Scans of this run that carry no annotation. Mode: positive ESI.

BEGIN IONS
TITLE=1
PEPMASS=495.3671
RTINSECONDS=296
125.0609 95
139.0810 47
153.0550 227
165.0926 42
169.0479 31
209.1297 46
390.9657 63
419.3533 999
495.3686 771
END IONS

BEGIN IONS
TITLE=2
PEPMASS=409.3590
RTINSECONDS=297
57.0735 392
71.0887 411
85.1031 284
151.0753 855
163.0751 341
165.0910 999
177.0909 694
179.1069 330
191.1068 466
195.0343 239
205.1234 297
219.1365 272
251.1648 422
261.1844 195
265.1818 335
275.2023 205
279.1979 317
293.2135 412
307.2261 339
321.2414 215
373.3104 339
391.3223 378
END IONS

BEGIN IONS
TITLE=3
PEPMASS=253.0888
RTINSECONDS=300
59.0644 446
88.9380 31
114.9537 36
116.9692 833
134.9794 72
195.0368 999
253.0908 80
END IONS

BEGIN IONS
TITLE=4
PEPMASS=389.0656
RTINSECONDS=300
116.9688 318
134.9789 49
195.0367 999
371.0555 165
389.0652 48
END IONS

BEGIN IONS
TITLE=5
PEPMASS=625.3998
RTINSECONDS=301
105.0714 157
116.9701 112
195.0363 684
237.0822 794
237.1046 91
371.0569 64
389.0696 87
431.1140 524
431.1603 46
565.3267 245
607.0283 54
625.3997 999
END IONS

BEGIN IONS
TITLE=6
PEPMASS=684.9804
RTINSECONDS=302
116.9735 68
195.0346 458
430.9978 62
452.9693 226
454.9743 240
472.9396 87
490.9519 999
599.7742 73
630.9927 391
684.9747 451
END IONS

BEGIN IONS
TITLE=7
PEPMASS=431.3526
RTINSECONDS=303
116.9684 226
134.9794 43
167.0703 47
195.0362 638
237.0837 999
431.3532 271
END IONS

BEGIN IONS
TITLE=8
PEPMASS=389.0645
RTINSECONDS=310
116.9684 329
134.9779 55
195.0362 999
371.0555 175
389.0654 53
END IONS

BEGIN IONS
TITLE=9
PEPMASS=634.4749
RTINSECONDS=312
184.0739 138
184.0966 21
313.2759 17
475.4734 41
498.1545 56
499.1439 14
499.1575 7
499.1670 47
512.1693 29
557.1500 7
561.1711 37
572.1815 161
574.3044 8
616.4790 118
617.1557 8
617.1974 47
634.4800 999
END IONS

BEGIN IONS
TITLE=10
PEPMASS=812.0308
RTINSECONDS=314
184.0727 39
441.9875 154
515.8972 64
531.9015 39
575.9553 56
616.1851 77
617.1772 343
618.0035 999
618.1823 585
664.4653 33
812.0261 521
END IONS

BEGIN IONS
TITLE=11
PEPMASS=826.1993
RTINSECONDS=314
184.0728 47
614.1620 58
616.1797 43
631.1708 56
632.1724 855
808.5869 162
826.2022 999
END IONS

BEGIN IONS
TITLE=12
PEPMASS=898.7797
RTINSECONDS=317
184.0757 30
343.2015 20
344.1993 21
599.4960 184
599.5290 23
601.5179 374
603.5345 35
620.3090 21
702.5607 38
703.5641 59
704.5497 37
704.5702 57
723.5523 36
795.4010 33
821.5189 24
838.4883 26
840.5802 74
880.4973 39
881.7476 67
881.7746 57
895.6747 45
898.7872 999
END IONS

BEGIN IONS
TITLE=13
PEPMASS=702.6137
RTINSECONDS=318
184.0739 999
185.0766 186
684.5529 38
END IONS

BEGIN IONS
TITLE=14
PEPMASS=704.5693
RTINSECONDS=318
86.0971 10
125.0031 18
184.0735 334
185.0766 141
186.0778 82
704.5676 999
END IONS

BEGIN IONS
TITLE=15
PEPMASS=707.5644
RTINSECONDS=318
184.0738 14
494.4681 9
494.4921 40
500.4832 21
522.8372 10
522.8679 13
524.5008 188
634.3644 11
648.4935 292
648.5386 14
707.5682 999
END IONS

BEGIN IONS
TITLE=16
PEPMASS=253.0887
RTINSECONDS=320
59.0641 463
114.9518 44
116.9682 846
134.9792 71
152.9879 41
195.0361 999
253.0879 89
END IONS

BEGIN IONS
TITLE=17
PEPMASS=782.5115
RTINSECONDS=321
184.0728 133
217.1599 11
219.1752 48
260.1645 65
303.1713 20
346.1769 53
541.4702 13
564.3429 94
641.5065 11
665.4808 29
697.5370 11
723.4916 7
724.5433 64
744.5124 6
764.5621 8
780.0032 12
780.0642 10
780.0879 9
782.5170 999
END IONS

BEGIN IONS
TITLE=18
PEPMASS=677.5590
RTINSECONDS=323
184.0720 470
558.1598 54
579.5400 73
616.1801 108
617.1812 999
677.5583 926
END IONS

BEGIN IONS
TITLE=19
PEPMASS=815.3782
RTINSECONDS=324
116.9687 35
184.0727 44
195.0352 660
324.9052 21
427.0105 217
603.0316 383
609.2743 46
621.0446 410
621.3474 119
621.4493 34
797.0595 308
815.3735 999
END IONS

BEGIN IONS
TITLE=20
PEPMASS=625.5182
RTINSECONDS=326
116.9680 52
195.0358 545
339.2905 117
431.3546 20
625.5210 999
END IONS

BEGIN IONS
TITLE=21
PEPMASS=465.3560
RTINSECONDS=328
139.0373 32
165.0902 161
166.0609 92
166.0823 32
166.0932 41
195.0413 46
275.2319 36
429.3754 45
430.3756 999
432.3594 643
448.3922 58
465.3499 159
END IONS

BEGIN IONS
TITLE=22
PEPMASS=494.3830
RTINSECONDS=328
139.0639 27
169.0483 30
405.3612 58
419.3552 118
429.3417 77
431.3879 36
435.3753 114
447.3496 73
453.3095 61
453.3330 203
453.3907 855
476.3801 178
477.3547 57
494.3858 999
END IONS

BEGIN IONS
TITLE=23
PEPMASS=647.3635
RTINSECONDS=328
187.0342 145
201.0427 194
217.0167 67
453.3375 999
453.4023 118
628.9968 86
647.3692 711
END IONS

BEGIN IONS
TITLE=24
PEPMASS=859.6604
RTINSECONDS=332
104.1071 7
124.9990 11
184.0729 178
413.2698 17
599.4946 29
674.5204 17
676.4937 13
718.4553 27
777.5166 39
777.5307 23
799.5103 10
804.5410 19
842.6077 20
859.6619 999
END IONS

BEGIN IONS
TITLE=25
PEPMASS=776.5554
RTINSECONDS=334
146.9822 55
184.0735 64
355.0724 44
371.1028 39
571.4738 103
593.4546 999
717.4496 917
774.0482 43
END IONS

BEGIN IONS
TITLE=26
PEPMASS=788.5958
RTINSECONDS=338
184.0731 263
603.5320 209
730.5396 999
788.6068 604
END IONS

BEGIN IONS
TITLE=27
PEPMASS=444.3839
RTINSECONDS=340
57.0755 34
69.0718 42
139.1146 80
151.0758 80
165.0926 15
166.0822 78
166.0893 36
171.1187 15
178.0849 60
185.1179 190
185.1346 62
189.0889 31
203.1063 89
205.1211 32
268.2904 37
297.2431 263
417.3772 104
427.3589 35
427.3836 234
444.3864 999
END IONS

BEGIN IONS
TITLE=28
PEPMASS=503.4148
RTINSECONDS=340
81.0732 113
167.0711 344
179.0717 56
183.0596 170
189.0938 58
203.1048 60
205.1261 180
207.1027 331
307.3009 147
431.3507 999
443.3435 704
443.3623 264
485.3987 184
END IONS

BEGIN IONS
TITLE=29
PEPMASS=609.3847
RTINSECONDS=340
167.0692 82
207.1017 51
217.1188 31
415.2106 137
431.3533 939
609.3866 999
END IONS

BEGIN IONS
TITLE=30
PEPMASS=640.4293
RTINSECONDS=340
116.9681 40
165.0924 299
195.0362 999
429.3762 320
446.3799 70
623.3104 123
640.4301 539
END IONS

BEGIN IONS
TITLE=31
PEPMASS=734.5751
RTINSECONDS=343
184.0736 205
282.2814 51
536.5060 91
554.5145 213
572.5303 521
616.1829 99
674.1846 20
674.2276 50
716.5705 64
734.5717 999
END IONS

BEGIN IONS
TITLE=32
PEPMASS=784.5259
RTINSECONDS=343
184.0730 328
219.1746 999
END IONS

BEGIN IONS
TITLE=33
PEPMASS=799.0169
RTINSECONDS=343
184.0766 506
217.0208 712
219.1714 473
393.0505 106
411.0500 999
587.0557 839
587.0768 97
605.0670 459
605.1172 65
646.8365 271
END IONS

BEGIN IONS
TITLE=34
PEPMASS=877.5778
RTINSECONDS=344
146.9826 93
546.2620 69
693.4630 39
693.4878 241
694.4942 898
817.4730 98
817.5460 56
818.4814 999
874.7708 58
END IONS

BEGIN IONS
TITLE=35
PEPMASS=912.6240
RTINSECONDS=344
184.0741 121
526.3248 48
550.3297 34
608.3330 34
651.5341 64
652.5393 107
718.5505 91
718.6031 67
793.4620 41
827.5584 34
852.5450 96
854.5707 999
912.6321 163
END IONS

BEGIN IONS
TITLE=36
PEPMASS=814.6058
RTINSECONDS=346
184.0740 167
631.4737 139
755.4641 127
756.5552 999
END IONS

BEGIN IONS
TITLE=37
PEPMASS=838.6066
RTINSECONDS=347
184.0740 167
653.5518 42
780.5563 999
838.5986 332
END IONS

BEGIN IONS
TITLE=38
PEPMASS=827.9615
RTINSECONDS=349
184.0740 548
185.0777 70
525.3693 31
769.5532 48
806.5700 30
807.5723 42
809.5905 999
END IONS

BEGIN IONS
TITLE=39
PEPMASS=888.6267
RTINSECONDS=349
184.0738 134
627.5382 32
628.5400 208
830.5710 999
888.6264 217
END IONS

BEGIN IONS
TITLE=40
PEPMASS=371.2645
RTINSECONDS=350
88.9430 71
97.1025 56
104.1111 77
116.9685 444
134.9804 66
162.9487 333
184.8555 128
195.0349 999
264.2695 46
264.2832 153
268.9485 185
353.0432 35
355.0751 142
362.2556 125
371.2655 510
END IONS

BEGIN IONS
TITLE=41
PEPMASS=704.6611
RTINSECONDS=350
125.0004 61
184.0739 999
185.0763 361
686.5690 76
702.3434 57
END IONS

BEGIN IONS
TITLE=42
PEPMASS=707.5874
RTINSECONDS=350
125.0022 43
184.0735 604
185.0770 257
186.0778 149
187.0803 45
689.5966 22
704.5821 104
707.5867 999
END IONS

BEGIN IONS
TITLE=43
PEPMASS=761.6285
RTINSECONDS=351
184.0735 351
703.5753 999
END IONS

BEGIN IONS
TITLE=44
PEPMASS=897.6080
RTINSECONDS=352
184.0734 278
703.5759 999
806.5704 74
897.6064 181
END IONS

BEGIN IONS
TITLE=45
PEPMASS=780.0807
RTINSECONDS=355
125.0038 55
184.0736 999
185.0827 40
720.4644 132
758.5645 109
END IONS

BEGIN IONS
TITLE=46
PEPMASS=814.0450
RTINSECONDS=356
125.0054 17
184.0723 456
185.0758 79
443.2598 44
502.3276 252
503.3288 117
526.3215 36
527.3369 42
619.0105 39
620.0054 45
620.0304 39
664.2620 27
673.9240 54
756.5591 129
783.5670 102
783.5992 65
814.0460 999
END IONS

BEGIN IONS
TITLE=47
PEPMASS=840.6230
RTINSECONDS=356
184.0728 152
782.5703 999
840.6215 269
END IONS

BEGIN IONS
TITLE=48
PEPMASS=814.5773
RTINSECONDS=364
125.0006 53
166.0649 21
184.0737 384
184.8565 26
478.3295 28
496.3412 53
550.3301 29
623.5056 38
629.5374 15
631.5115 23
755.5080 32
756.5480 14
806.5709 403
814.5743 999
END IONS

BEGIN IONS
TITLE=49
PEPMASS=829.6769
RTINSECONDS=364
146.9824 41
184.0733 38
624.5058 92
645.4871 116
646.4906 826
769.4811 89
770.4844 999
826.9246 58
829.6790 52
END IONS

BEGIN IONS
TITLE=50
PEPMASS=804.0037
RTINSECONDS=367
86.0986 434
87.1051 130
124.9993 42
184.0738 999
185.0759 134
198.0903 138
199.0915 32
621.4748 56
745.4944 62
782.5538 211
782.5787 301
782.5988 63
783.5635 676
783.5909 629
784.5676 370
784.5873 63
801.1130 64
END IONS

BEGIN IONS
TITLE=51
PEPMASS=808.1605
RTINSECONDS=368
125.0006 53
184.0738 999
185.0771 175
END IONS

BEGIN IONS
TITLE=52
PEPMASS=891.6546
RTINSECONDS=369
86.0980 61
184.0734 59
198.0896 23
631.5447 17
820.5795 124
832.5669 23
833.5908 288
833.6552 14
891.6600 999
END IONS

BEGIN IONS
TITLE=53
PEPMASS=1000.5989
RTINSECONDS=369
184.0731 110
806.5688 999
1000.6002 221
END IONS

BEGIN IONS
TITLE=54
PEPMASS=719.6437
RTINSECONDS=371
184.0739 999
185.0770 305
186.0780 121
701.5918 33
END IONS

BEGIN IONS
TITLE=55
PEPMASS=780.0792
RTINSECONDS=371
184.0742 832
185.0764 136
432.3469 37
758.5732 528
759.5701 999
760.5673 163
760.6028 108
END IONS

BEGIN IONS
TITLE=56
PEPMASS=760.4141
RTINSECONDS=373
125.0007 57
184.0736 999
185.0766 250
186.0778 81
758.1671 40
758.5697 79
END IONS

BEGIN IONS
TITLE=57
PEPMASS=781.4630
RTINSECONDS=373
125.0018 71
146.9833 136
184.0731 999
185.0749 120
186.0805 87
466.2467 41
575.4973 151
576.5116 167
597.4835 121
598.4874 522
598.5319 35
721.4728 139
722.4795 908
758.5557 39
758.6004 65
761.5930 39
779.0564 177
END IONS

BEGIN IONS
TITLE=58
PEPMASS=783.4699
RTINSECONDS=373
125.0004 62
184.0740 999
185.0764 289
781.0922 105
END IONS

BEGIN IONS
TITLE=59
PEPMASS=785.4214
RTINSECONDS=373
124.9998 52
184.0734 999
185.0764 350
186.0779 197
783.0806 38
END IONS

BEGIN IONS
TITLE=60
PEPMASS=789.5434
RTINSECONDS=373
184.0720 25
184.0883 8
185.0815 11
478.2602 25
478.3321 105
502.3307 63
502.3488 9
526.3278 80
526.3521 14
575.5013 15
604.5199 15
604.5383 38
604.5850 10
606.5115 10
661.4155 27
661.4337 21
661.4498 11
664.2701 21
730.5187 11
761.4412 17
787.0495 12
789.5458 999
END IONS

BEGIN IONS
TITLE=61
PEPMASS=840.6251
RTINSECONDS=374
184.0738 173
782.5715 999
840.6194 150
END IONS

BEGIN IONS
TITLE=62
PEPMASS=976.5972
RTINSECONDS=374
184.0734 124
782.5710 999
976.6046 211
END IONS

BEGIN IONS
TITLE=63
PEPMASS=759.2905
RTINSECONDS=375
125.0005 56
184.0735 999
185.0757 40
END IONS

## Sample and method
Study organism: Homo sapiens/Rattus norvegicus
Method: QTOF positive mode
Data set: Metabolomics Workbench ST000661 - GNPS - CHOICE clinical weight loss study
